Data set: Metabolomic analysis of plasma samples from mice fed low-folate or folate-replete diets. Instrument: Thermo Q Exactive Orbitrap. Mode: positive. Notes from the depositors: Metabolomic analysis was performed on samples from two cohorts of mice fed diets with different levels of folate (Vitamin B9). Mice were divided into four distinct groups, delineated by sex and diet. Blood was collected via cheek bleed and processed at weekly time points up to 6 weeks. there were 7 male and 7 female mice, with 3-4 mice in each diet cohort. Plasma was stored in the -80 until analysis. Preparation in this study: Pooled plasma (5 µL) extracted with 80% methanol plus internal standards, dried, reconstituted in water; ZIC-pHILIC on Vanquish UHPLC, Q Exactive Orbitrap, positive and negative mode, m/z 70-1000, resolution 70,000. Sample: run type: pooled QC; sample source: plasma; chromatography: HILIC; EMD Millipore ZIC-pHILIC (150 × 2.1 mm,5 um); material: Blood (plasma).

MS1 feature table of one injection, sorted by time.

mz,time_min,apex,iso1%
212.105,2.48,3.0e5,-
187.097,2.48,2.0e5,-
198.053,2.48,1.6e5,-
233.149,2.48,1.4e5,-
245.138,2.48,1.2e5,-
92.008,2.48,1.2e5,-
141.091,2.48,1.0e5,-
169.097,2.50,9.5e5,-
232.154,2.50,2.1e5,-
222.053,2.50,1.5e5,-
211.169,2.50,1.3e5,-
128.107,2.52,4.5e5,-
158.081,2.52,4.4e5,-
134.027,2.52,3.4e5,-
267.207,2.52,2.2e5,-
129.091,2.52,1.6e5,-
111.080,2.52,1.1e5,-
161.096,2.52,1.1e5,-
184.097,2.52,9.4e4,-
176.038,2.54,5.9e5,-
254.075,2.54,2.0e5,-
911.979,2.54,1.2e5,-
848.767,2.54,9.2e4,-
369.351,2.56,6.2e5,-
252.078,2.56,4.8e5,-
123.080,2.56,1.5e5,-
228.232,2.56,9.4e4,-
138.066,2.58,1.5e5,-
566.321,2.58,1.4e5,-
228.123,2.58,1.3e5,-
155.081,2.58,1.3e5,-
279.232,2.58,9.9e4,-
117.066,2.58,9.8e4,-
76.039,2.60,6.0e5,-
91.054,2.60,4.5e5,-
101.071,2.60,3.6e5,-
97.076,2.60,3.3e5,-
86.096,2.60,1.6e5,-
114.066,2.60,1.2e5,-
88.039,2.60,1.2e5,-
137.071,2.60,9.6e4,-
255.065,2.62,5.6e5,-
116.016,2.62,1.7e5,-
144.102,2.62,1.7e5,-
815.694,2.62,1.2e5,-
240.060,2.62,1.1e5,-
899.786,2.62,9.7e4,-
169.086,2.64,1.9e5,-
237.123,2.64,1.1e5,-
166.144,2.64,9.9e4,-
87.175,2.66,1.9e5,-
154.097,2.66,1.4e5,-
88.021,2.66,1.3e5,-
864.576,2.66,1.1e5,-
215.103,2.66,1.1e5,-
126.091,2.66,1.0e5,-
219.195,2.66,9.8e4,-
162.076,2.68,8.6e5,-
137.082,2.68,3.6e5,-
251.037,2.68,3.4e5,-
173.128,2.68,2.2e5,-
152.071,2.68,2.0e5,-
132.065,2.68,1.5e5,-
173.137,2.68,1.4e5,-
156.077,2.68,1.1e5,-
103.087,2.70,9.3e5,-
110.071,2.70,5.3e5,-
206.139,2.70,3.7e5,-
122.071,2.70,3.6e5,-
156.102,2.70,3.1e5,-
128.082,2.70,3.0e5,-
136.087,2.70,2.8e5,-
186.076,2.70,2.0e5,-
84.056,2.70,2.0e5,-
140.118,2.70,2.0e5,-
121.101,2.70,1.8e5,-
138.103,2.70,1.8e5,-
163.098,2.70,1.7e5,-
690.616,2.70,1.4e5,-
81.045,2.70,1.1e5,-
87.286,2.70,9.3e4,-
132.102,2.72,6.4e5,-
89.618,2.72,1.9e5,-
176.071,2.72,1.9e5,-
896.767,2.72,1.6e5,-
211.108,2.72,1.4e5,-
119.086,2.72,1.4e5,-
180.102,2.72,1.3e5,-
90.177,2.72,1.2e5,-
271.166,2.72,1.1e5,-
175.090,2.72,9.9e4,-
205.090,2.74,2.7e5,-
90.066,2.74,2.2e5,-
165.091,2.74,1.3e5,-
224.126,2.74,1.3e5,-
183.113,2.74,1.3e5,-
705.581,2.74,1.1e5,-
111.080,2.74,9.9e4,-
154.044,2.74,9.1e4,-
238.063,2.75,3.2e5,-
873.771,2.75,1.6e5,-
901.803,2.75,1.5e5,-
87.063,2.75,1.3e5,-
92.008,2.75,1.2e5,-
585.270,2.75,1.2e5,-
146.060,2.75,1.2e5,-
344.228,2.75,1.1e5,-
160.097,2.77,3.3e5,-
353.207,2.77,1.2e5,-
304.300,2.77,1.1e5,-
203.178,2.79,4.1e5,-
127.039,2.79,3.0e5,-
131.070,2.79,1.7e5,-
212.013,2.79,1.6e5,-
152.082,2.79,1.3e5,-
131.086,2.79,8.9e4,-
207.124,2.81,3.9e5,-
85.065,2.81,3.1e5,-
127.087,2.81,1.5e5,-
139.075,2.81,1.3e5,-
74.068,2.81,1.2e5,-
258.071,2.81,1.1e5,-
234.149,2.81,1.0e5,-
208.191,2.81,9.4e4,-
138.128,2.83,3.7e5,-
256.074,2.83,2.7e5,-
836.544,2.83,1.6e5,-
165.102,2.83,1.0e5,-
95.085,2.83,1.0e5,-
249.185,2.83,9.7e4,-
102.091,2.85,8.2e5,-
175.087,2.85,3.6e5,-
877.802,2.85,1.7e5,-
115.075,2.85,1.5e5,-
279.206,2.85,1.2e5,-
202.170,2.87,9.8e5,-
158.045,2.87,9.2e5,-
124.112,2.87,7.5e5,-
202.255,2.87,4.9e5,-
181.097,2.87,3.6e5,-
202.107,2.87,3.2e5,-
208.154,2.87,2.6e5,-
246.187,2.87,2.1e5,-
204.069,2.87,1.4e5,-
202.158,2.87,1.3e5,-
208.108,2.87,1.2e5,-
183.102,2.87,1.1e5,-
226.068,2.89,6.9e5,-
116.071,2.89,5.8e5,-
245.095,2.89,5.3e5,-
202.168,2.89,4.1e5,-
85.065,2.89,3.2e5,-
139.087,2.89,1.9e5,-
902.813,2.89,1.8e5,-
87.175,2.89,1.5e5,-
150.112,2.89,1.3e5,-
186.149,2.89,1.2e5,-
815.694,2.89,1.1e5,-
89.071,2.89,1.1e5,-
124.059,2.91,8.2e5,-
276.196,2.91,4.6e5,-
123.117,2.91,2.1e5,-
171.138,2.91,1.7e5,-
149.096,2.91,1.5e5,-
212.015,2.91,1.5e5,-
304.165,2.91,1.3e5,-
181.122,2.91,1.1e5,-
136.076,2.91,1.1e5,-
225.069,2.91,1.0e5,-
244.119,2.91,8.9e4,-
257.149,2.93,3.5e5,-
150.121,2.93,1.9e5,-
84.620,2.93,1.2e5,-
413.213,2.93,1.2e5,-
226.107,2.93,9.6e4,-
265.118,2.93,8.8e4,-
187.108,2.93,8.4e4,-
114.055,2.93,8.3e4,-
175.098,2.93,8.1e4,-
154.123,2.95,2.9e5,-
258.170,2.95,1.9e5,-
272.150,2.95,1.6e5,-
161.096,2.95,1.0e5,-
157.097,2.95,9.5e4,-
217.107,2.97,6.3e5,-
235.119,2.97,5.8e5,-
402.112,2.97,5.8e5,26
402.212,2.97,5.2e5,25
212.087,2.97,3.9e5,-
173.081,2.97,3.7e5,-
401.119,2.97,3.6e5,-
836.076,2.97,3.1e5,-
178.107,2.97,2.7e5,-
182.118,2.97,2.6e5,-
314.180,2.97,2.2e5,-
201.087,2.97,1.7e5,-
83.049,2.97,1.7e5,-
213.113,2.97,1.6e5,-
237.148,2.97,1.5e5,-
264.123,2.97,1.1e5,-
137.071,2.97,1.0e5,-
271.319,2.97,1.0e5,-
174.058,2.97,9.6e4,-
95.060,2.99,9.8e5,-
218.139,2.99,7.7e5,15
251.102,2.99,5.2e5,-
127.050,2.99,4.7e5,-
206.175,2.99,3.2e5,-
180.066,2.99,3.1e5,-
155.082,2.99,2.3e5,-
181.061,2.99,1.7e5,-
212.176,2.99,1.6e5,-
170.081,2.99,1.3e5,-
140.071,2.99,1.2e5,-
297.154,2.99,1.2e5,-
261.121,2.99,1.1e5,-
911.476,2.99,1.1e5,-
167.101,2.99,9.8e4,-
203.128,2.99,8.5e4,-
124.052,3.01,5.2e5,-
436.160,3.01,2.5e5,-
164.082,3.01,1.6e5,-
843.069,3.01,1.4e5,-
84.056,3.01,1.4e5,-
185.117,3.01,1.2e5,-
144.066,3.03,6.0e5,-
212.105,3.03,3.0e5,-
105.033,3.03,2.5e5,-
242.223,3.03,1.5e5,-
237.123,3.03,1.4e5,-
249.144,3.03,1.3e5,-
91.971,3.03,1.3e5,-
288.192,3.03,1.3e5,-
98.060,3.03,1.1e5,-
199.097,3.03,9.7e4,-
805.554,3.03,9.4e4,-
835.073,3.05,5.2e5,-
212.128,3.05,2.8e5,-
123.019,3.05,2.2e5,-
80.049,3.05,2.2e5,-
200.083,3.05,2.1e5,-
259.165,3.05,1.8e5,-
123.061,3.05,1.7e5,-
92.008,3.05,1.6e5,-
144.102,3.05,1.3e5,-
277.118,3.05,1.3e5,-
422.097,3.05,1.2e5,-
92.045,3.05,1.2e5,-
115.095,3.05,1.1e5,-
150.058,3.07,4.7e5,-
167.093,3.07,4.4e5,-
177.066,3.07,4.2e5,-
192.069,3.07,3.5e5,-
157.170,3.07,2.9e5,-
175.048,3.07,1.7e5,-
173.117,3.07,1.3e5,-
118.065,3.09,5.6e5,-
836.411,3.09,1.8e5,-
87.511,3.09,1.4e5,-
212.178,3.09,1.4e5,-
836.743,3.09,1.1e5,-
166.123,3.09,9.6e4,-
432.122,3.11,9.6e5,22
280.154,3.11,3.3e5,-
229.097,3.11,3.1e5,-
842.401,3.11,2.2e5,91
220.108,3.11,1.8e5,-
233.113,3.11,1.7e5,-
159.113,3.11,1.6e5,-
229.118,3.11,1.5e5,-
180.102,3.11,1.4e5,-
186.113,3.11,1.2e5,-
193.159,3.11,9.5e4,-
229.199,3.11,9.1e4,-
214.107,3.11,8.8e4,-
86.060,3.13,6.0e5,-
201.102,3.13,5.4e5,-
188.071,3.13,5.0e5,-
107.086,3.13,3.2e5,-
159.092,3.13,3.1e5,-
212.105,3.13,2.8e5,-
248.149,3.13,2.6e5,-
225.110,3.13,2.3e5,-
621.313,3.13,2.2e5,-
140.034,3.13,1.8e5,-
154.097,3.13,1.7e5,-
269.090,3.13,1.4e5,-
122.060,3.13,1.4e5,-
97.040,3.13,1.3e5,-
840.734,3.13,1.2e5,-
157.097,3.13,1.1e5,-
107.070,3.13,1.1e5,-
514.349,3.13,1.0e5,-
166.144,3.13,9.7e4,-
203.110,3.13,9.3e4,-
121.101,3.13,8.9e4,-
212.081,3.15,1.5e5,-
896.768,3.15,1.1e5,-
431.129,3.17,6.2e5,-
189.131,3.17,4.4e5,-
247.173,3.17,4.3e5,-
192.087,3.17,3.9e5,-
205.097,3.17,3.3e5,-
199.108,3.17,2.9e5,-
179.104,3.17,1.6e5,-
176.118,3.17,1.2e5,-
141.010,3.17,1.1e5,-
220.137,3.17,1.1e5,-
176.092,3.17,1.0e5,-
246.134,3.17,1.0e5,-
911.978,3.17,9.7e4,-
291.191,3.17,9.6e4,-
202.144,3.17,9.2e4,-
87.175,3.17,8.7e4,-
152.107,3.19,9.7e5,14
211.114,3.19,2.0e5,-
84.508,3.19,1.9e5,-
128.954,3.19,1.6e5,-
621.063,3.19,1.6e5,106
202.050,3.19,1.5e5,-
86.951,3.19,1.4e5,-
175.148,3.19,1.0e5,-
203.058,3.19,9.7e4,-
401.247,3.19,8.8e4,-
141.091,3.19,8.5e4,-
135.081,3.21,8.6e5,13
154.086,3.21,6.5e5,-
103.087,3.21,3.5e5,-
250.093,3.21,3.1e5,-
228.232,3.21,3.1e5,-
117.070,3.21,1.7e5,-
92.008,3.21,1.5e5,-
82.065,3.21,8.2e4,-
104.071,3.23,7.7e5,-
250.051,3.23,6.1e5,-
178.053,3.23,1.2e5,-
494.324,3.23,9.7e4,-
369.175,3.23,9.0e4,-
112.076,3.25,2.3e5,-
223.118,3.25,2.2e5,-
168.102,3.25,1.6e5,-
126.055,3.25,1.3e5,-
690.617,3.25,1.2e5,-
228.123,3.25,1.1e5,-
97.101,3.25,1.1e5,-
153.055,3.25,9.6e4,-
169.122,3.25,9.5e4,-
89.618,3.25,9.2e4,-
151.075,3.25,8.9e4,-
171.077,3.25,8.4e4,-
899.787,3.25,8.2e4,-
154.094,3.27,1.7e5,-
233.186,3.27,1.4e5,-
184.170,3.27,1.3e5,-
226.084,3.27,1.1e5,-
207.134,3.27,1.1e5,-
153.077,3.27,8.8e4,-
441.224,3.27,7.8e4,-
212.105,3.29,2.8e5,-
421.199,3.29,1.4e5,-
840.732,3.29,1.2e5,-
165.077,3.29,9.1e4,-
187.108,3.29,8.3e4,-
116.071,3.31,9.9e5,-
270.315,3.31,4.1e5,-
171.102,3.31,2.0e5,-
182.085,3.31,1.4e5,-
269.149,3.31,9.9e4,-
815.696,3.31,9.7e4,-
256.263,3.31,8.9e4,-
542.323,3.31,8.8e4,-
244.191,3.31,8.1e4,-
336.193,3.31,7.8e4,-
126.100,3.33,1.8e5,-
270.155,3.33,1.5e5,-
148.043,3.33,9.4e4,-
190.086,3.33,9.1e4,-
146.081,3.35,2.0e5,-
90.066,3.35,1.2e5,-
76.039,3.35,1.1e5,-
246.134,3.35,9.2e4,-
128.071,3.37,6.2e5,-
140.082,3.37,5.6e5,-
244.154,3.37,4.8e5,-
253.128,3.37,4.3e5,-
167.082,3.37,3.0e5,-
84.508,3.37,1.4e5,-
136.087,3.37,1.3e5,-
87.511,3.37,1.2e5,-
81.070,3.37,1.0e5,-
216.134,3.39,1.9e5,-
272.186,3.39,1.6e5,-
149.071,3.39,1.4e5,-
212.128,3.39,1.1e5,-
198.149,3.39,9.4e4,-
251.047,3.39,8.3e4,-
336.180,3.39,8.1e4,-
212.109,3.41,1.2e5,-
151.112,3.41,8.4e4,-
188.092,3.43,2.0e5,-
